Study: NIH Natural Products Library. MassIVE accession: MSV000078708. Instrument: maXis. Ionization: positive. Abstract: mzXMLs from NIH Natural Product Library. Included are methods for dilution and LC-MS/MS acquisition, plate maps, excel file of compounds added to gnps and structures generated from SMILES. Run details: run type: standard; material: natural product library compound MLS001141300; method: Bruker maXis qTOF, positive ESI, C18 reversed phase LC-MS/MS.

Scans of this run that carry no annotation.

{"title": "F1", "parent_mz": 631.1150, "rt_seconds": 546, "m_z": [117.858, 120.987, 158.836, 158.965, 226.949, 227.947, 240.959, 397.181, 434.876, 469.912], "rel_int": [195, 164, 154, 527, 1000, 168, 164, 154, 161, 154]}

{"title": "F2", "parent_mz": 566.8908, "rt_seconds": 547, "m_z": [158.965, 162.938, 226.952, 230.926, 242.035, 282.279, 298.356, 311.285, 483.929, 563.378], "rel_int": [737, 131, 1000, 134, 140, 131, 146, 140, 185, 152]}

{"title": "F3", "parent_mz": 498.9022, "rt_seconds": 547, "m_z": [123.116, 128.146, 158.964, 162.943, 203.104, 235.188, 242.924, 244.130, 247.923, 497.313], "rel_int": [370, 403, 1000, 395, 454, 563, 504, 344, 361, 344]}

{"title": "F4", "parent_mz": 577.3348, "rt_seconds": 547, "m_z": [117.058, 158.959, 168.939, 170.937, 240.963, 241.967, 242.957, 253.893, 409.151, 411.150], "rel_int": [199, 307, 426, 329, 1000, 394, 635, 202, 368, 498]}

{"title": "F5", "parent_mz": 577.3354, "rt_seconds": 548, "m_z": [168.937, 186.950, 188.953, 222.948, 224.952, 239.894, 240.957, 242.956, 371.170, 409.148], "rel_int": [249, 294, 142, 179, 126, 130, 1000, 333, 145, 291]}

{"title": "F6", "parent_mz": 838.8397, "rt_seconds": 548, "m_z": [158.965, 212.871, 222.983, 226.954, 283.261, 298.931, 325.170, 362.928, 430.918, 566.377], "rel_int": [327, 164, 135, 1000, 124, 145, 124, 427, 140, 135]}

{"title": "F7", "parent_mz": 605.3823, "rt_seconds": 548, "m_z": [129.991, 165.005, 215.136, 266.783, 285.853, 415.312, 418.979, 537.394, 538.407, 540.436], "rel_int": [98, 131, 147, 120, 107, 116, 100, 1000, 673, 102]}

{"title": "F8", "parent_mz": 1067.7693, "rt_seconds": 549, "m_z": [242.926, 263.204, 313.183, 537.391, 538.399, 551.411, 552.421, 553.373, 554.376, 555.375], "rel_int": [106, 92, 135, 134, 106, 276, 84, 1000, 402, 323]}

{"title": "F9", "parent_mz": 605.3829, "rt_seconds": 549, "m_z": [101.932, 132.990, 158.969, 226.956, 227.959, 309.336, 531.556, 537.402, 538.398, 540.412], "rel_int": [140, 175, 156, 344, 116, 113, 113, 1000, 548, 116]}

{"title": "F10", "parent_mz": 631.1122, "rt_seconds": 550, "m_z": [158.962, 226.954, 262.983, 264.107, 307.277, 516.318, 586.990, 628.098, 628.273, 628.443], "rel_int": [688, 1000, 196, 192, 188, 221, 217, 217, 200, 204]}

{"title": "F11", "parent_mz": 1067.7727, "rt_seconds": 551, "m_z": [226.968, 249.151, 313.178, 537.391, 537.399, 551.407, 553.370, 554.373, 555.366, 556.376], "rel_int": [49, 50, 64, 89, 109, 85, 1000, 348, 195, 73]}

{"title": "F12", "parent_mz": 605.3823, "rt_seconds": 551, "m_z": [174.933, 266.993, 325.356, 404.171, 537.393, 538.395, 539.407, 540.395, 557.641, 603.482], "rel_int": [141, 193, 169, 141, 1000, 433, 187, 181, 181, 153]}

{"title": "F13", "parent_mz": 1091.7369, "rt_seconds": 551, "m_z": [240.958, 306.891, 409.146, 411.144, 412.146, 577.337, 578.340, 579.332, 580.332, 581.340], "rel_int": [194, 115, 306, 455, 114, 1000, 633, 655, 319, 163]}

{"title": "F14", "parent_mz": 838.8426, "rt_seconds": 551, "m_z": [224.975, 226.951, 259.104, 294.951, 362.915, 362.953, 430.916, 498.905, 501.853, 533.373], "rel_int": [171, 1000, 146, 143, 223, 153, 268, 153, 174, 188]}

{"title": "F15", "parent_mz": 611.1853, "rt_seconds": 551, "m_z": [135.008, 227.208, 255.223, 280.900, 283.042, 284.078, 285.006, 355.065, 421.793, 608.440], "rel_int": [478, 496, 441, 469, 712, 469, 469, 1000, 441, 487]}

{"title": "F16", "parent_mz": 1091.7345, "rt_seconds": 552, "m_z": [226.955, 240.958, 242.955, 409.147, 411.146, 577.335, 578.338, 579.336, 580.334, 581.343], "rel_int": [266, 195, 202, 327, 286, 662, 279, 1000, 255, 95]}

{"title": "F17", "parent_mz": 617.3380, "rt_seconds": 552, "m_z": [162.936, 218.980, 222.986, 240.959, 242.958, 330.102, 409.148, 577.337, 578.336, 579.329], "rel_int": [341, 274, 341, 970, 430, 326, 448, 1000, 500, 433]}

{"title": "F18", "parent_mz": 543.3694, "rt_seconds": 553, "m_z": [136.936, 170.004, 231.005, 234.952, 261.051, 329.104, 329.127, 372.204, 509.141, 540.394], "rel_int": [517, 508, 459, 434, 434, 565, 451, 574, 574, 1000]}

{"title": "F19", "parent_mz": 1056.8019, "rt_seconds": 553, "m_z": [537.396, 538.399, 539.398, 540.401, 541.404], "rel_int": [727, 1000, 462, 113, 62]}

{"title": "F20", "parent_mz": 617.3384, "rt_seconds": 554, "m_z": [167.035, 178.943, 222.949, 240.961, 242.960, 329.108, 409.151, 577.286, 577.335, 579.345], "rel_int": [508, 508, 983, 967, 633, 1000, 508, 650, 625, 500]}

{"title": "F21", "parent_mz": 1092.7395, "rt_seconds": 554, "m_z": [226.953, 240.961, 242.961, 409.144, 411.146, 577.329, 578.335, 579.336, 580.336, 581.363], "rel_int": [134, 329, 162, 529, 186, 1000, 495, 609, 363, 164]}

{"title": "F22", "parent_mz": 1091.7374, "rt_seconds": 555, "m_z": [240.960, 242.957, 409.152, 410.144, 411.147, 577.335, 578.335, 579.336, 580.333, 581.320], "rel_int": [450, 164, 190, 168, 215, 1000, 577, 558, 290, 147]}

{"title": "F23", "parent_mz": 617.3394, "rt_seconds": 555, "m_z": [134.945, 220.978, 232.950, 240.962, 242.956, 259.024, 329.103, 331.101, 411.172, 577.331], "rel_int": [405, 254, 303, 1000, 485, 227, 473, 254, 220, 292]}

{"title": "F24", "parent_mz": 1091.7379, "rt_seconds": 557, "m_z": [138.134, 240.958, 359.750, 409.138, 410.143, 411.142, 413.164, 577.338, 578.342, 579.332], "rel_int": [240, 556, 191, 264, 212, 295, 194, 1000, 451, 337]}

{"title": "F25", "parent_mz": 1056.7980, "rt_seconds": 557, "m_z": [537.396, 538.309, 538.398, 539.399, 540.397, 541.397], "rel_int": [943, 33, 1000, 599, 208, 40]}

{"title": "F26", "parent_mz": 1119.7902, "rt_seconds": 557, "m_z": [290.895, 422.247, 490.813, 536.882, 536.970, 537.391, 538.402, 539.388, 844.130, 882.732], "rel_int": [420, 378, 461, 308, 280, 1000, 531, 266, 371, 280]}

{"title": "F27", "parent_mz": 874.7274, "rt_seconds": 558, "m_z": [226.950, 252.876, 313.381, 357.154, 361.228, 416.175, 422.863, 430.929, 537.399, 538.400], "rel_int": [224, 219, 256, 173, 201, 205, 183, 201, 1000, 187]}

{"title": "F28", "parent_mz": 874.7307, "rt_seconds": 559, "m_z": [158.973, 284.191, 361.235, 365.221, 428.708, 536.683, 537.391, 538.393, 539.393, 631.047], "rel_int": [376, 376, 362, 305, 298, 362, 482, 1000, 575, 312]}

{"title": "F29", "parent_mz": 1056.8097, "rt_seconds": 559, "m_z": [537.280, 537.394, 538.398, 539.397, 539.505, 540.396, 541.402], "rel_int": [31, 1000, 949, 529, 33, 136, 51]}

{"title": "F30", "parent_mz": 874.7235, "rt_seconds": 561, "m_z": [123.936, 183.939, 186.123, 226.944, 358.151, 365.199, 537.393, 538.403, 592.726, 631.648], "rel_int": [255, 293, 268, 255, 369, 274, 1000, 331, 255, 248]}

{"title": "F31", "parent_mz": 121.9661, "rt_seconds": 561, "m_z": [106.066, 107.071, 120.093], "rel_int": [1000, 453, 432]}

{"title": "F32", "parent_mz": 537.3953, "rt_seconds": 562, "m_z": [134.989, 191.054, 235.002, 236.989, 259.835, 311.956, 371.368, 403.186, 482.869, 537.398], "rel_int": [72, 77, 98, 75, 89, 84, 78, 86, 78, 1000]}

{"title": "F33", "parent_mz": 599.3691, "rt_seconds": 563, "m_z": [144.966, 162.971, 216.988, 218.000, 218.974, 371.084, 385.173, 403.187, 405.205, 438.281], "rel_int": [449, 732, 842, 394, 354, 362, 1000, 370, 378, 402]}

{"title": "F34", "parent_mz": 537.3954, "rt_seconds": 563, "m_z": [140.917, 178.942, 232.941, 260.844, 277.956, 311.885, 316.960, 319.940, 515.738, 537.393], "rel_int": [128, 142, 126, 135, 121, 128, 123, 142, 133, 1000]}

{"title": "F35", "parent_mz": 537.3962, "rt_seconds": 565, "m_z": [309.909, 311.281, 324.889, 361.822, 375.791, 387.858, 402.856, 490.834, 492.776, 537.392], "rel_int": [180, 269, 151, 157, 163, 160, 166, 166, 148, 1000]}

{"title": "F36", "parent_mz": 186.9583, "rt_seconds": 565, "m_z": [97.968, 98.961, 112.957, 115.961, 116.930, 116.970, 118.964, 126.968, 129.966, 143.967], "rel_int": [1000, 516, 441, 452, 441, 484, 441, 484, 473, 484]}

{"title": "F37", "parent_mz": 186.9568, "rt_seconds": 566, "m_z": [100.938, 100.964, 104.948, 115.056, 116.950, 116.974, 128.947, 132.903, 144.087, 171.051], "rel_int": [438, 448, 562, 521, 521, 1000, 490, 573, 510, 573]}

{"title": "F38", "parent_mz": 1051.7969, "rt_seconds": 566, "m_z": [114.104, 129.049, 132.917, 340.873, 506.300, 537.392, 537.468, 538.398, 565.789, 655.622], "rel_int": [114, 122, 112, 117, 112, 1000, 104, 423, 125, 128]}

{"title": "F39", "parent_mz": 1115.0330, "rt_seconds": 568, "m_z": [99.926, 156.036, 177.001, 193.915, 194.035, 195.036, 196.033, 206.036, 323.042, 954.852], "rel_int": [162, 156, 143, 156, 1000, 128, 835, 146, 128, 156]}

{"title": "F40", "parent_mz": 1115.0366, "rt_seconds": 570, "m_z": [132.076, 151.003, 173.203, 176.023, 193.976, 194.035, 195.034, 196.031, 202.022, 802.064], "rel_int": [190, 203, 159, 173, 142, 1000, 434, 468, 166, 190]}

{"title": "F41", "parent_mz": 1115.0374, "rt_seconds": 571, "m_z": [192.019, 193.865, 194.034, 195.033, 196.034, 422.923, 624.586, 911.921, 923.007, 1002.933], "rel_int": [117, 131, 1000, 92, 483, 99, 99, 117, 109, 97]}

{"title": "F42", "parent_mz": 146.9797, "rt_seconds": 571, "m_z": [103.956, 105.937, 123.970], "rel_int": [321, 321, 1000]}

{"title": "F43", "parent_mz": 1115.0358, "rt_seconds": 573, "m_z": [155.098, 192.024, 194.034, 196.034, 197.057, 202.027, 204.038, 215.118, 365.961, 1066.400], "rel_int": [156, 165, 1000, 746, 136, 140, 146, 136, 143, 168]}

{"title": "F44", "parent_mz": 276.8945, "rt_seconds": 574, "m_z": [107.979, 137.966, 143.867, 144.941, 147.915, 165.900, 183.911, 201.041, 206.919, 231.933], "rel_int": [285, 292, 318, 344, 424, 1000, 371, 305, 318, 292]}

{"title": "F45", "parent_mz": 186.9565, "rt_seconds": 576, "m_z": [97.970, 99.954, 116.963, 117.950, 118.947, 118.979, 126.973, 150.949, 174.970, 178.923], "rel_int": [456, 406, 485, 436, 1000, 346, 406, 436, 535, 465]}

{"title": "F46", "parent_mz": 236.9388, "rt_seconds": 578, "m_z": [101.946, 108.947, 127.954, 128.992, 132.910, 139.962, 145.911, 149.906, 165.901, 195.025], "rel_int": [565, 596, 444, 455, 535, 434, 434, 1000, 434, 646]}

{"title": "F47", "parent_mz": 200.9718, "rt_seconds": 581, "m_z": [101.954, 103.054, 115.983, 117.933, 128.953, 131.970, 137.963, 141.964, 145.949, 167.909], "rel_int": [394, 436, 627, 415, 1000, 458, 894, 606, 458, 426]}

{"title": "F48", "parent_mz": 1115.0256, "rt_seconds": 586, "m_z": [151.907, 174.986, 176.025, 193.937, 194.036, 195.045, 196.035, 202.014, 205.028, 875.545], "rel_int": [130, 133, 120, 146, 1000, 187, 446, 139, 165, 146]}

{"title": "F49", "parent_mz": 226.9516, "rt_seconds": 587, "m_z": [100.930, 104.960, 105.929, 113.965, 128.936, 129.934, 143.934, 152.951, 163.948, 181.950], "rel_int": [1000, 483, 561, 483, 483, 527, 483, 494, 659, 517]}

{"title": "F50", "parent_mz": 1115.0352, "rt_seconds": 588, "m_z": [192.019, 194.035, 195.039, 196.035, 197.040, 198.044, 273.146, 324.277, 464.865, 850.487], "rel_int": [107, 1000, 151, 532, 97, 157, 171, 124, 187, 100]}

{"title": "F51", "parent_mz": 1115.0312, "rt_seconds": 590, "m_z": [107.944, 134.950, 193.821, 194.036, 195.033, 196.036, 283.093, 797.644, 907.508, 984.968], "rel_int": [315, 321, 315, 1000, 234, 870, 228, 255, 223, 212]}

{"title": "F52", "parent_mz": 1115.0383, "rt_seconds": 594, "m_z": [162.993, 194.036, 195.037, 196.033, 197.029, 213.987, 538.974, 754.605, 814.505, 942.701], "rel_int": [227, 1000, 375, 657, 282, 167, 255, 218, 190, 176]}

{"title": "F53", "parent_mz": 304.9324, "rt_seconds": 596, "m_z": [96.945, 105.029, 184.863, 224.904, 236.916, 237.880, 239.810, 242.921, 245.900, 246.916], "rel_int": [468, 422, 404, 413, 477, 1000, 542, 404, 578, 404]}

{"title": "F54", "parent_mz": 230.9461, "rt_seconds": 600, "m_z": [126.966, 132.912, 132.949, 165.903, 168.929, 182.944, 186.934, 197.907, 209.881, 222.861], "rel_int": [505, 337, 442, 537, 1000, 484, 389, 421, 411, 589]}

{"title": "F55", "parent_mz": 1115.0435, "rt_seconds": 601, "m_z": [100.052, 137.128, 162.993, 194.036, 195.044, 196.031, 342.334, 612.340, 663.124, 837.885], "rel_int": [295, 263, 218, 1000, 269, 545, 359, 269, 365, 218]}
